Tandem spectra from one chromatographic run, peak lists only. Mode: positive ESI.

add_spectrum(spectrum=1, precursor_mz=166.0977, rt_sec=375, msms=[(84.9578, 459), (99.0799, 245), (107.0574, 214), (120.9798, 201), (123.0552, 161), (124.0880, 236), (125.0856, 290), (125.9864, 388), (131.0684, 147), (145.0142, 152), (162.0022, 161), (163.0287, 227), (166.0970, 999)])

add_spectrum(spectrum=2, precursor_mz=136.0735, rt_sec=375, msms=[(80.0784, 176), (94.0660, 251), (98.9829, 155), (113.0217, 242), (113.9643, 217), (116.0752, 309), (123.1170, 96), (124.0497, 268), (134.0258, 213), (136.0730, 999)])

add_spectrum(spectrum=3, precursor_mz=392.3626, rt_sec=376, msms=[(109.1037, 170), (111.1169, 120), (138.0537, 134), (141.9493, 102), (149.0231, 143), (183.1266, 138), (190.9270, 102), (198.1337, 170), (208.0268, 106), (212.1592, 122), (230.9015, 106), (239.2904, 129), (251.0602, 122), (251.0823, 106), (254.0936, 116), (282.9285, 116), (294.1231, 140), (301.0304, 131), (304.1256, 125), (304.9341, 131), (316.8985, 116), (330.0858, 109), (333.9766, 122), (339.1670, 102), (345.1763, 109), (349.3543, 122), (373.0209, 120), (392.3631, 999)])

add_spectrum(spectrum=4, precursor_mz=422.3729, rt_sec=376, msms=[(85.9522, 134), (123.0773, 156), (166.1661, 134), (212.0955, 150), (226.0631, 181), (235.1016, 153), (260.2405, 194), (283.0857, 140), (292.2678, 212), (295.1971, 162), (304.9792, 140), (305.1494, 203), (309.1879, 215), (322.3117, 134), (323.2184, 150), (325.2166, 197), (331.2202, 137), (338.3421, 159), (341.2315, 137), (348.3137, 156), (349.3137, 153), (350.3434, 212), (351.3456, 140), (376.3204, 596), (380.2516, 215), (380.3750, 165), (393.3440, 165), (422.3744, 999)])

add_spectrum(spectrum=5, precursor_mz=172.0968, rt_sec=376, msms=[(95.0857, 378), (114.0874, 224), (149.0474, 282), (160.0646, 307), (172.0947, 999)])

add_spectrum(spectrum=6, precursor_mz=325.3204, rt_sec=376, msms=[(106.0190, 237), (143.1147, 185), (169.0154, 355), (171.1415, 160), (181.0849, 227), (187.1248, 258), (192.1763, 155), (195.0450, 360), (210.9591, 258), (211.1700, 180), (212.0897, 221), (222.0633, 160), (223.0272, 216), (243.0945, 190), (254.9881, 247), (267.2567, 258), (267.2892, 242), (268.1187, 190), (268.2750, 196), (279.1688, 474), (283.0054, 196), (286.2758, 170), (288.1526, 221), (289.0308, 201), (306.2548, 227), (309.3033, 273), (313.1122, 242), (325.3236, 999)])

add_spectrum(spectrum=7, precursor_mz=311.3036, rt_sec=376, msms=[(75.1000, 443), (97.1009, 290), (97.9964, 261), (135.1190, 255), (138.1074, 68), (164.9306, 233), (183.8565, 170), (187.1248, 482), (199.0499, 255), (210.0159, 284), (226.0392, 295), (233.0575, 335), (243.1255, 261), (245.2256, 284), (248.0075, 290), (252.1482, 290), (269.0441, 182), (275.1935, 68), (275.9625, 74), (277.0634, 284), (280.1430, 420), (283.1760, 210), (288.1493, 153), (295.1913, 210), (299.0949, 312), (311.3042, 999)])

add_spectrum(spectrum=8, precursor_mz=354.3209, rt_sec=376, msms=[(128.0924, 341), (141.1710, 658), (169.1188, 658), (169.1886, 333), (172.0922, 341), (196.0988, 390), (212.0984, 276), (227.2184, 333), (257.9651, 447), (270.1017, 325), (290.1134, 300), (293.2101, 235), (295.0513, 325), (295.1913, 374), (295.2802, 244), (302.2390, 235), (303.0379, 325), (308.9013, 300), (309.9505, 227), (313.2027, 260), (313.2917, 349), (317.1888, 292), (331.3049, 390), (331.3311, 276), (332.2240, 195), (332.3114, 333), (336.1493, 641), (354.3210, 999)])

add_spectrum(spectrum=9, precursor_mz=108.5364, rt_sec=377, msms=[(87.0061, 158), (91.2877, 133), (97.5135, 874), (98.5108, 999), (106.0313, 258), (108.5396, 558)])

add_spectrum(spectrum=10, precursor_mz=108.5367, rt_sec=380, msms=[(78.4446, 39), (86.5116, 551), (97.5187, 449), (98.5138, 999), (98.7121, 212), (106.0354, 323), (106.5355, 354)])

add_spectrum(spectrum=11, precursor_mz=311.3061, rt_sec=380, msms=[(91.0540, 519), (97.1006, 519), (109.0995, 264), (144.0057, 200), (149.0257, 360), (161.0951, 264), (169.0748, 264), (193.1698, 360), (212.0695, 471), (213.9760, 471), (215.0009, 431), (216.0897, 496), (220.1329, 384), (227.0866, 416), (237.0353, 288), (244.8988, 567), (251.0823, 320), (257.1483, 424), (264.1908, 304), (270.8276, 224), (271.0207, 272), (271.2564, 360), (280.7889, 216), (283.3065, 424), (292.1658, 448), (295.0821, 320), (309.2823, 240), (311.3076, 999)])

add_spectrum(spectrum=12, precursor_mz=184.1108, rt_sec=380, msms=[(84.9560, 468), (85.1045, 582), (109.1016, 746), (118.9655, 810), (124.0298, 455), (135.9917, 582), (138.0350, 518), (142.0938, 683), (143.9617, 582), (143.9953, 873), (148.0781, 569), (157.0205, 658), (162.0067, 708), (163.0491, 632), (165.9689, 999), (167.9779, 417), (172.9853, 607), (174.0565, 620), (176.1639, 278), (181.0127, 569)])

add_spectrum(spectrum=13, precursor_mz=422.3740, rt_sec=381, msms=[(172.0934, 229), (182.8039, 221), (184.1639, 197), (191.1798, 209), (213.0550, 237), (221.0541, 205), (233.0848, 192), (242.9673, 184), (252.2303, 246), (262.0365, 225), (295.1059, 197), (313.2036, 188), (321.3130, 184), (323.2263, 192), (331.2160, 217), (340.3176, 291), (345.1769, 192), (350.3396, 381), (359.0049, 258), (374.2814, 229), (376.3245, 794), (376.3806, 217), (377.3143, 311), (379.3952, 205), (392.0855, 213), (393.3463, 221), (401.1646, 229), (422.3762, 999)])

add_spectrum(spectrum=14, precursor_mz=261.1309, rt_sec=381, msms=[(142.9768, 223), (143.9985, 163), (149.0086, 214), (149.9590, 246), (160.9916, 158), (171.1363, 293), (176.9881, 158), (184.0966, 218), (185.0959, 214), (186.1117, 395), (187.1166, 256), (201.9580, 195), (207.1416, 190), (209.0632, 376), (211.2508, 177), (216.1276, 214), (220.8561, 112), (242.1251, 200), (244.1495, 251), (259.1159, 153), (261.1292, 999)])

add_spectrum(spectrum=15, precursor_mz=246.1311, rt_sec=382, msms=[(87.0431, 666), (124.0873, 247), (125.0615, 193), (133.9659, 408), (146.9600, 279), (160.9865, 483), (166.9898, 440), (172.0974, 999), (177.9761, 140), (186.1171, 859), (190.0927, 322), (194.0495, 473), (198.1337, 311), (203.1351, 537), (205.1235, 408), (209.1552, 601), (212.1455, 591), (212.1823, 473), (215.1116, 945), (219.1797, 698), (221.1517, 591), (221.2758, 548), (222.0692, 398), (223.0717, 569), (227.1075, 591), (228.0913, 559), (235.1138, 591), (246.1293, 419)])

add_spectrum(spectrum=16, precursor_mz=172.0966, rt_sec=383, msms=[(87.0376, 302), (99.0858, 349), (100.0858, 101), (114.1002, 389), (123.0420, 295), (131.9326, 322), (142.9650, 255), (154.1365, 302), (172.0993, 999)])

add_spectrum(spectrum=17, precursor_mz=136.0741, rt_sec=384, msms=[(109.0767, 210), (136.0750, 999)])

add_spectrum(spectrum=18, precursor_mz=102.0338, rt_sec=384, msms=[(78.0823, 39), (79.0179, 999), (80.0179, 94), (82.0240, 69), (88.0237, 477), (89.0974, 45), (91.0257, 22), (97.0260, 69)])

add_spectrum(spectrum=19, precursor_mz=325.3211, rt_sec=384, msms=[(85.1009, 363), (86.0776, 429), (114.1299, 330), (125.1304, 471), (131.9303, 413), (143.1147, 396), (165.1094, 471), (207.1817, 454), (212.0898, 528), (212.9216, 495), (216.0663, 520), (218.0288, 503), (228.0674, 339), (234.1302, 471), (238.8263, 363), (252.1135, 322), (254.1665, 281), (255.0802, 363), (257.1388, 297), (279.0758, 388), (279.1190, 363), (283.2530, 305), (283.9059, 371), (284.0414, 339), (285.2713, 479), (297.0560, 305), (309.2404, 702), (325.3219, 999)])

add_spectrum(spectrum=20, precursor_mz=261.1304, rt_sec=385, msms=[(125.1349, 139), (134.0143, 265), (167.1312, 212), (184.1019, 130), (185.1041, 167), (188.0152, 139), (201.0972, 163), (201.9072, 179), (204.0486, 143), (208.1387, 273), (217.0816, 188), (217.9847, 130), (226.0810, 167), (232.1176, 135), (239.1367, 147), (241.0869, 188), (243.1720, 102), (245.1167, 192), (251.2272, 212), (261.1292, 999)])

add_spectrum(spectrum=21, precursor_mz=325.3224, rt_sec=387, msms=[(95.0857, 213), (136.0891, 116), (142.0962, 150), (143.1195, 188), (160.1225, 207), (167.1723, 125), (194.9451, 191), (197.0661, 147), (198.0722, 213), (203.1210, 169), (221.1487, 125), (237.1424, 128), (251.2808, 128), (254.2552, 147), (268.1252, 175), (278.1996, 144), (282.0063, 153), (284.3382, 172), (285.1736, 122), (285.2786, 153), (303.0794, 175), (303.1175, 157), (303.1487, 153), (303.1937, 182), (307.2402, 119), (317.6812, 179), (318.0037, 157), (325.3205, 999)])

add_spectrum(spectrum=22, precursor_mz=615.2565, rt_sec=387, msms=[(177.1125, 245), (261.0430, 270), (278.1466, 260), (281.0588, 229), (313.2063, 229), (317.0578, 260), (322.3260, 224), (333.0435, 395), (335.1239, 239), (335.1877, 239), (335.9926, 270), (337.1038, 796), (337.1561, 270), (338.1071, 999), (342.1429, 229), (355.8964, 239), (417.1700, 297), (444.0875, 219), (458.1021, 276), (461.8630, 265), (492.2083, 286), (498.5005, 276), (541.2300, 255), (544.8300, 219), (571.1421, 291), (582.1995, 297), (593.4598, 213), (613.3655, 317)])

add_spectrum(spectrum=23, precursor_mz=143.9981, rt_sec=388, msms=[(84.9597, 635), (98.9909, 666), (102.9645, 427), (103.0533, 239), (103.9594, 531), (121.9665, 770), (125.9819, 395), (127.9731, 427), (131.9634, 999), (141.9872, 583)])

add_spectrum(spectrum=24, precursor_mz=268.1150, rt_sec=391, msms=[(101.0608, 486), (107.9624, 412), (110.0798, 596), (128.0473, 440), (151.1152, 504), (172.0982, 999), (173.0611, 431), (185.1419, 586), (186.1129, 467), (188.9131, 504), (194.1048, 403), (194.1242, 623), (194.1436, 641), (195.1505, 367), (199.0610, 385), (203.0189, 431), (208.1214, 586), (210.1916, 623), (221.1516, 486), (222.1580, 541), (225.1074, 422), (225.1313, 522), (228.1123, 449), (249.1547, 412), (251.1200, 403), (251.2036, 449), (255.1054, 376), (268.1168, 522)])

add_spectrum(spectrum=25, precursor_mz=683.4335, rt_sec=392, msms=[(82.8743, 128), (213.0375, 168), (229.8452, 125), (232.9299, 110), (251.0790, 113), (297.2375, 140), (312.9292, 140), (321.1989, 100), (323.2296, 98), (327.2238, 138), (338.0948, 80), (355.2365, 160), (357.2440, 153), (367.3669, 93), (441.9782, 123), (444.1041, 103), (465.0773, 85), (487.4207, 88), (495.9910, 85), (578.9130, 103), (598.3030, 110), (611.3335, 90), (612.4203, 85), (623.1287, 115), (659.4257, 80), (661.3774, 140), (681.4166, 103), (683.4348, 999)])

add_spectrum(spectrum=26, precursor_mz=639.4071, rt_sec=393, msms=[(151.0787, 160), (226.1767, 229), (227.1975, 254), (290.9166, 203), (292.9548, 171), (301.2168, 156), (337.0966, 229), (342.1982, 225), (349.9764, 189), (365.1341, 421), (368.3625, 229), (375.1923, 171), (393.2005, 167), (397.1291, 193), (403.0984, 164), (444.3516, 167), (473.9347, 164), (482.9890, 156), (489.5126, 160), (534.2592, 160), (539.1970, 182), (546.2975, 211), (578.3395, 171), (580.3063, 164), (581.0201, 240), (586.9297, 153), (602.9860, 167), (639.4117, 999)])

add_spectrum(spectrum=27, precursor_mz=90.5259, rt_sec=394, msms=[(79.0168, 969), (79.2107, 60), (79.5154, 288), (88.0226, 999), (88.5287, 437), (89.0243, 268), (90.5239, 253)])

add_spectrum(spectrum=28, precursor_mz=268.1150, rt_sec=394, msms=[(80.9454, 712), (83.0880, 307), (98.9889, 623), (101.0580, 534), (152.1509, 455), (158.9723, 445), (168.9534, 366), (171.0895, 583), (172.0959, 534), (173.0978, 396), (185.1257, 643), (186.1108, 366), (188.0425, 643), (188.1161, 415), (194.1325, 692), (203.1380, 613), (205.0353, 346), (213.1305, 317), (221.1533, 485), (221.1931, 564), (223.1282, 445), (235.1596, 564), (241.2073, 336), (247.1567, 514), (248.1266, 376), (249.1423, 307), (261.1169, 307), (268.1161, 999)])

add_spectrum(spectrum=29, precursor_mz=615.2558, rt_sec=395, msms=[(89.0655, 408), (175.0941, 452), (220.0296, 330), (251.1768, 434), (294.2084, 330), (312.8942, 348), (317.2490, 487), (321.2098, 469), (337.1043, 999), (338.1142, 721), (374.8664, 313), (385.1328, 504), (397.0181, 434), (402.2286, 487), (407.3166, 460), (413.1031, 374), (419.2112, 400), (420.2946, 391), (426.0942, 365), (512.1091, 348), (525.1625, 426), (527.1417, 391), (574.6256, 400), (583.1738, 504), (589.5287, 530), (597.3215, 348), (600.1090, 426), (613.5332, 339)])

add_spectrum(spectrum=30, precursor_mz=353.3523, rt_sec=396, msms=[(89.0411, 229), (95.0198, 244), (99.0640, 308), (103.0572, 266), (109.1057, 399), (111.0645, 229), (113.0808, 404), (114.0895, 276), (139.1701, 239), (172.0973, 244), (186.9234, 303), (219.0161, 287), (224.2074, 292), (227.2153, 361), (271.2169, 298), (289.1794, 260), (313.2903, 250), (325.1411, 287), (331.3063, 404), (332.3134, 239), (334.2054, 244), (334.3180, 239), (347.3959, 298), (349.3236, 244), (351.2083, 234), (351.2739, 234), (351.3394, 462), (353.3482, 999)])

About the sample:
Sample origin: Homo sapiens
Acquired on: maXis (Bruker Daltonics maXis series)
Preparation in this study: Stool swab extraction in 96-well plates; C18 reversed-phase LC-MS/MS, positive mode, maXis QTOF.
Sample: material: human stool
Title: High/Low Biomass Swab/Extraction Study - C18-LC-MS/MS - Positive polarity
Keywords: HighBiomass, LowBiomass
Accession: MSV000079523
